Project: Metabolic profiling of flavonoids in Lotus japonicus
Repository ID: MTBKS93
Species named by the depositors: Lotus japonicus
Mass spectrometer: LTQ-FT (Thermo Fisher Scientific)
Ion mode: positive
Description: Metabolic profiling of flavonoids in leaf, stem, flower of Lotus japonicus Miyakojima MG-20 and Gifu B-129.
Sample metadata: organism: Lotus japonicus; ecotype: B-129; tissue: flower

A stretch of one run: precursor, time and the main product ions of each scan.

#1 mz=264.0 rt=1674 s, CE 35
[102.0,100]

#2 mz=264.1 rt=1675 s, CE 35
[102.0,100]

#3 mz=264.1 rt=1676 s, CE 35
[102.1,100]

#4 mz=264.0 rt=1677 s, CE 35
[102.0,100]

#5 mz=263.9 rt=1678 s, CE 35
[102.0,100]

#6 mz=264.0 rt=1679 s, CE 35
[102.0,100]

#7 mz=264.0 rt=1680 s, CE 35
[102.0,100]

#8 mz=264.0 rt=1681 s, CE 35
[102.0,100]

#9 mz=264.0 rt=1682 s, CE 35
[102.0,100]

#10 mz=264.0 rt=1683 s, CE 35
[102.0,100]

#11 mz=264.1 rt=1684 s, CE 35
[102.0,100]

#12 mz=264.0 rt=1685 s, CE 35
[102.0,100]
